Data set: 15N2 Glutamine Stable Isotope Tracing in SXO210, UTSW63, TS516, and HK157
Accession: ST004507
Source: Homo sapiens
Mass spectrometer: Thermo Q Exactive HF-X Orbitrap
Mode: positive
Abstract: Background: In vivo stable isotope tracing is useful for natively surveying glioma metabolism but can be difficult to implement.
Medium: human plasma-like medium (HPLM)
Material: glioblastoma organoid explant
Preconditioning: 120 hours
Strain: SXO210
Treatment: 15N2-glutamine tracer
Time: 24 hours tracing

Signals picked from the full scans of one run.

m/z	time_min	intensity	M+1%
110.060	10.91	6.2e4	-
400.886	10.91	5.9e4	-
226.143	10.91	5.9e4	-
144.101	10.91	5.4e4	-
252.143	10.91	5.3e4	-
157.073	10.91	5.3e4	-
98.071	10.91	4.3e4	-
322.909	10.93	7.8e4	-
195.122	10.93	7.0e4	-
157.133	10.93	6.1e4	-
388.126	10.93	5.5e4	-
139.077	10.93	4.8e4	-
283.174	10.93	4.3e4	-
188.175	10.93	4.0e4	-
104.070	10.95	1.5e6	-
106.086	10.95	1.3e6	-
171.112	10.95	1.0e6	-
189.159	10.95	6.4e5	10
99.055	10.95	2.6e5	-
170.096	10.95	6.5e4	-
143.081	10.95	5.5e4	-
371.996	10.95	5.3e4	-
384.220	10.95	4.2e4	-
74.071	10.95	4.2e4	-
96.922	10.95	4.0e4	-
232.979	10.97	7.3e4	-
233.914	10.97	4.8e4	-
129.102	10.97	4.8e4	-
252.048	10.97	4.4e4	-
142.948	10.99	1.0e5	-
304.899	10.99	6.0e4	-
112.075	10.99	5.7e4	-
377.228	10.99	5.1e4	-
158.922	11.01	7.6e4	-
165.113	11.01	5.6e4	-
400.242	11.01	4.6e4	-
281.050	11.01	4.1e4	-
137.041	11.03	2.0e5	-
137.082	11.03	1.0e5	-
159.076	11.03	5.1e4	-
212.113	11.03	4.9e4	-
240.094	11.03	4.8e4	-
225.060	11.03	4.8e4	-
122.088	11.03	4.0e4	-
122.079	11.05	1.6e5	-
398.849	11.05	5.9e4	-
332.047	11.05	5.8e4	-
389.229	11.05	5.1e4	-
242.945	11.05	4.5e4	-
127.050	11.05	3.9e4	-
128.953	11.07	4.6e5	-
225.200	11.07	1.4e5	-
338.883	11.07	9.1e4	-
382.875	11.07	5.6e4	-
184.919	11.07	3.9e4	-
110.071	11.08	1.3e6	-
78.956	11.08	2.4e5	-
118.064	11.08	7.2e4	-
298.186	11.08	7.2e4	-
185.128	11.08	4.2e4	-
346.046	11.08	4.1e4	-
140.002	11.10	9.2e4	-
242.174	11.10	5.5e4	-
162.112	11.12	8.8e5	-
204.122	11.12	3.5e5	-
133.080	11.12	2.1e5	-
137.045	11.12	1.6e5	-
258.109	11.12	1.2e5	-
213.093	11.12	5.8e4	-
222.083	11.12	5.7e4	-
85.041	11.12	5.1e4	-
138.055	11.12	3.8e4	-
375.007	11.12	3.8e4	-
199.998	11.14	5.8e4	-
164.930	11.14	5.7e4	-
93.045	11.14	4.8e4	-
104.070	11.16	1.4e6	-
106.086	11.16	1.2e6	-
138.074	11.16	1.1e6	-
92.070	11.16	8.0e4	-
433.330	11.16	4.6e4	-
212.100	11.18	2.4e5	-
122.106	11.18	1.2e5	-
212.105	11.18	7.1e4	-
369.248	11.18	5.8e4	-
346.981	11.18	5.0e4	-
122.071	11.18	4.9e4	-
320.872	11.18	4.8e4	-
212.070	11.18	4.4e4	-
263.086	11.18	4.0e4	-
101.060	11.18	3.8e4	-
156.080	11.20	6.0e4	-
142.097	11.20	5.5e4	-
356.068	11.20	4.5e4	-
122.090	11.20	3.8e4	-
459.349	11.20	3.8e4	-
124.087	11.22	4.1e5	-
137.074	11.22	2.1e5	-
138.067	11.22	1.0e5	-
239.138	11.22	6.1e4	-
